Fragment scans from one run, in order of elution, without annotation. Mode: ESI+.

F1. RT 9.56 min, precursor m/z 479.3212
80.9744 [47]
98.9849 [999]
99.1182 [45]
100.9886 [40]
116.9966 [79]
124.9357 [89]
198.2106 [44]
227.1161 [35]
256.2614 [68]
267.1732 [103]
268.1741 [45]
269.1926 [39]
299.0644 [75]
299.2890 [31]
304.2215 [52]
311.1438 [35]
312.1429 [37]
313.0937 [33]
354.3698 [39]
357.2301 [35]
419.2509 [33]
435.3196 [37]
435.3572 [165]
436.3632 [82]
465.3846 [44]
476.5220 [33]
477.4527 [35]
479.3266 [868]

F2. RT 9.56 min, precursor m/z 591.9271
87.0450 [272]
97.0647 [242]
117.0953 [293]
137.1023 [363]
156.1409 [293]
175.1381 [313]
214.1613 [434]
215.1429 [333]
227.1990 [878]
256.1259 [353]
256.2017 [353]
273.2344 [232]
283.1612 [383]
283.2669 [313]
309.3268 [646]
310.3068 [999]
327.3449 [303]
328.3394 [404]
355.0684 [585]
403.2981 [282]
427.2123 [272]
567.8762 [252]
575.2931 [353]
588.4002 [394]
589.3478 [737]
589.5657 [313]
590.3919 [282]
591.9330 [848]

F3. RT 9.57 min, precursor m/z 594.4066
81.0342 [70]
111.1170 [50]
137.1047 [85]
166.1288 [112]
178.1241 [79]
195.1473 [75]
227.0185 [53]
227.1969 [80]
228.9919 [55]
231.8158 [63]
255.2313 [77]
283.2596 [117]
284.2665 [70]
310.2856 [90]
310.3093 [142]
311.2983 [122]
327.3329 [67]
345.1735 [52]
479.2908 [47]
498.2717 [47]
518.5220 [50]
546.3583 [68]
591.3762 [145]
591.4160 [80]
591.8660 [50]
591.9279 [58]
592.5439 [65]
594.4064 [999]

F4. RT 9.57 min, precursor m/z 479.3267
87.0467 [41]
89.0651 [45]
98.9851 [964]
124.9306 [33]
137.0119 [30]
137.1310 [41]
177.0931 [33]
227.1992 [44]
231.9266 [36]
267.1771 [168]
270.3097 [32]
276.2049 [42]
310.3185 [30]
311.1382 [32]
336.9902 [33]
435.3225 [36]
435.3532 [44]
436.3615 [39]
444.1776 [33]
462.4621 [35]
472.5728 [50]
479.3245 [999]

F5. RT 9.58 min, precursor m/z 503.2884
168.0754 [72]
169.0477 [70]
252.2708 [59]
396.2659 [62]
435.1707 [54]
437.1967 [43]
454.9826 [80]
457.2758 [190]
464.0272 [78]
482.4165 [62]
493.1716 [51]
494.4892 [54]
501.3301 [169]
503.2810 [999]

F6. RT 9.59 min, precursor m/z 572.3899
97.1007 [61]
140.1580 [57]
175.1349 [66]
177.1134 [72]
186.1249 [83]
191.1758 [61]
209.1222 [55]
227.2052 [254]
234.9968 [61]
236.9219 [59]
239.1353 [81]
243.2764 [57]
252.0048 [55]
283.2644 [144]
284.2944 [166]
326.3101 [92]
456.3044 [70]
457.3570 [57]
531.3253 [81]
552.5386 [74]
556.6579 [55]
561.3234 [70]
569.3290 [109]
570.3096 [90]
570.4226 [87]
570.4512 [105]
570.5406 [188]
572.3930 [999]

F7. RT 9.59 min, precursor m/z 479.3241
98.9853 [926]
107.0800 [35]
116.9960 [85]
124.9400 [45]
133.0887 [60]
214.0273 [35]
219.0035 [43]
239.1534 [52]
254.0472 [38]
267.1743 [242]
284.2955 [43]
285.1812 [83]
337.2434 [40]
345.6571 [45]
393.3159 [29]
435.3616 [269]
436.3650 [90]
448.2559 [45]
476.2961 [41]
479.3265 [999]

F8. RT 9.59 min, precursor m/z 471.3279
89.0144 [38]
234.1614 [44]
247.0592 [40]
263.1458 [53]
284.1838 [38]
320.1579 [45]
369.3157 [35]
433.2366 [64]
435.1202 [38]
468.3462 [35]
468.5134 [42]
469.3300 [44]
471.3275 [999]

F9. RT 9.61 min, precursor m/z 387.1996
198.1480 [65]
255.2366 [59]
295.1155 [68]
341.1411 [62]
341.1957 [50]
371.9481 [56]
384.4533 [76]
385.1938 [68]
385.2568 [382]
387.2004 [999]

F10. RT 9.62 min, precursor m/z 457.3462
200.0150 [61]
212.1865 [56]
223.1190 [40]
224.1207 [37]
227.2044 [61]
324.8022 [49]
413.2469 [61]
455.3370 [61]
457.3416 [999]

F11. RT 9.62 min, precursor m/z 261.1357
176.0641 [649]
188.0732 [774]
189.0799 [999]
206.1151 [599]
215.0614 [424]
217.0344 [624]
231.0348 [649]

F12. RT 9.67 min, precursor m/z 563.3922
132.1015 [72]
199.0126 [77]
252.8777 [66]
272.1898 [53]
281.3164 [55]
282.2418 [53]
282.2828 [408]
283.2759 [114]
284.2811 [53]
299.3124 [143]
300.3130 [55]
309.3229 [64]
310.3185 [230]
319.2334 [59]
327.3336 [66]
342.2083 [86]
404.3248 [86]
426.2080 [59]
457.2741 [123]
469.3145 [92]
481.3290 [53]
515.2929 [61]
515.3271 [72]
516.3199 [88]
560.3932 [200]
560.5294 [195]
561.3231 [999]
561.3923 [292]

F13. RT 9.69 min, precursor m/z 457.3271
165.0866 [513]
187.0217 [540]
205.0409 [513]
224.1192 [837]
325.1767 [945]
387.0590 [837]
390.9420 [432]
401.3449 [594]
454.3502 [729]
455.3356 [999]

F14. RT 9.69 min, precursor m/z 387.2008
221.0012 [55]
222.9135 [85]
258.1601 [64]
341.1846 [135]
342.1788 [91]
345.2234 [46]
369.2072 [43]
385.0574 [64]
385.1644 [53]
385.2155 [57]
385.2565 [423]
385.2991 [126]
387.1989 [999]

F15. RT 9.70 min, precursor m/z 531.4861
161.0134 [57]
184.9309 [45]
196.8650 [57]
200.1308 [94]
290.2201 [94]
305.0821 [85]
312.7953 [48]
333.2859 [62]
380.3528 [65]
398.3560 [74]
404.0164 [57]
419.2540 [97]
457.3326 [71]
473.3131 [116]
528.3985 [68]
529.3181 [82]
529.3724 [196]
529.5190 [62]
531.4896 [999]

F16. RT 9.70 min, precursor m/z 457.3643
100.9916 [642]
200.2074 [880]
221.1874 [666]
227.1776 [690]
268.2097 [856]
277.2115 [381]
289.1497 [999]
311.2953 [404]
360.0864 [500]
403.8587 [523]
411.2754 [381]
454.3307 [381]

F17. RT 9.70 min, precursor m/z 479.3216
80.9775 [45]
87.0475 [53]
98.9856 [999]
116.9937 [50]
124.9406 [188]
142.1566 [31]
168.9564 [39]
214.9902 [34]
237.1488 [40]
267.1458 [44]
267.1818 [49]
269.1859 [37]
303.2317 [36]
307.1476 [31]
308.3679 [42]
311.1315 [112]
313.1473 [34]
315.0572 [39]
316.3307 [52]
394.3242 [49]
418.9317 [39]
435.3564 [129]
436.3800 [115]
439.2361 [36]
448.1555 [61]
465.3452 [61]
477.2444 [45]
479.3229 [977]

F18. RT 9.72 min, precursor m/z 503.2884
80.9497 [42]
95.0866 [43]
115.0802 [44]
123.0397 [32]
166.1198 [39]
166.9055 [27]
190.0860 [43]
265.1836 [42]
339.3382 [40]
363.3036 [33]
399.2376 [66]
411.2762 [37]
450.9779 [29]
456.3101 [26]
457.2789 [46]
458.2336 [40]
458.2807 [119]
464.9598 [29]
500.3722 [26]
501.2860 [39]
501.3383 [214]
503.2831 [999]

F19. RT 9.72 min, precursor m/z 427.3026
109.0979 [84]
165.0908 [76]
167.0609 [53]
175.0771 [71]
177.1099 [79]
262.2025 [74]
295.1648 [94]
308.1679 [89]
358.1345 [61]
425.2958 [41]
425.3277 [46]
427.3018 [999]

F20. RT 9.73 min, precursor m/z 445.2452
99.0438 [72]
148.9977 [64]
191.0752 [61]
192.9032 [59]
205.1653 [59]
233.0447 [53]
249.1389 [45]
251.1407 [53]
252.1842 [45]
271.1621 [30]
286.0576 [32]
290.1656 [44]
290.2964 [49]
320.0937 [47]
320.1975 [36]
341.1947 [32]
361.2762 [44]
399.2341 [222]
402.9763 [40]
443.2948 [157]
443.3368 [284]
445.2429 [999]

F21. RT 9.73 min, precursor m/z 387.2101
84.0829 [262]
157.0909 [254]
162.0158 [159]
171.0590 [159]
184.8878 [182]
198.1936 [159]
283.1531 [246]
339.3447 [151]
341.1594 [151]
341.1920 [309]
342.1837 [293]
346.9413 [174]
358.8742 [190]
385.2154 [159]
385.2616 [999]
385.3408 [222]

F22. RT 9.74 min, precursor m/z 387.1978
151.1538 [45]
170.1493 [54]
283.1444 [34]
283.2612 [37]
288.0645 [27]
339.3486 [24]
341.1910 [94]
343.2045 [29]
371.2281 [31]
384.2691 [35]
385.2600 [249]
385.2955 [159]
387.1995 [999]

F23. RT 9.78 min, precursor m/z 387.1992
89.0555 [43]
139.0764 [54]
167.0625 [38]
181.1563 [51]
203.0239 [30]
206.1241 [51]
216.9193 [40]
265.0652 [54]
270.1952 [40]
283.1518 [84]
304.9832 [35]
327.1438 [30]
341.1995 [92]
342.2010 [33]
385.2621 [285]
385.3125 [54]
387.2015 [999]

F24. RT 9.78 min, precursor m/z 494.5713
87.0431 [62]
98.9845 [480]
116.9993 [58]
154.0974 [39]
226.2148 [33]
226.8954 [42]
233.2179 [60]
235.8652 [52]
267.1808 [91]
268.1757 [50]
270.1514 [44]
286.9880 [44]
316.7944 [48]
373.2333 [37]
381.8028 [39]
435.3630 [162]
436.3373 [42]
437.1829 [60]
447.2112 [48]
449.8311 [48]
453.3200 [37]
457.2971 [64]
457.3506 [42]
463.1881 [52]
478.1054 [48]
489.7974 [135]
492.5483 [75]
494.5676 [999]

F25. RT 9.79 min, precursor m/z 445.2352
149.0479 [107]
227.0280 [178]
341.1933 [155]
344.9800 [107]
355.1657 [143]
375.7271 [161]
398.2804 [178]
398.7201 [125]
399.2406 [369]
400.2108 [161]
402.9548 [125]
427.3689 [238]
442.3170 [107]
443.3104 [999]
443.3256 [946]

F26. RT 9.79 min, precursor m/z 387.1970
173.1298 [97]
285.0005 [50]
341.1973 [468]
384.9859 [62]
385.2177 [75]
385.2614 [421]
387.1994 [999]

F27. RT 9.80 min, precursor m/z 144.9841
121.9674 [999]
122.0368 [44]
122.9755 [50]
131.9631 [274]
144.9827 [474]

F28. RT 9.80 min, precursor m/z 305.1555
80.9491 [56]
148.9354 [62]
227.1327 [45]
262.0457 [51]
280.8977 [56]
303.1406 [129]
303.1916 [48]
303.3074 [123]
305.1577 [999]

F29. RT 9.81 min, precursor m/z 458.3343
157.0265 [787]
275.1088 [636]
289.1595 [666]
291.1194 [818]
292.0009 [848]
442.2191 [515]
453.6940 [999]
456.7578 [757]

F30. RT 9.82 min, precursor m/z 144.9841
121.9667 [999]
131.9630 [370]
144.9823 [362]

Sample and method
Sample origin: Homo sapiens
MS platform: maXis impact HD
Material: stool (fecal swab)
Method: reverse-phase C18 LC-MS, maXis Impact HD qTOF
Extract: 90% ethanol-water
Project: American Gut Phase 1 - Metabolomics
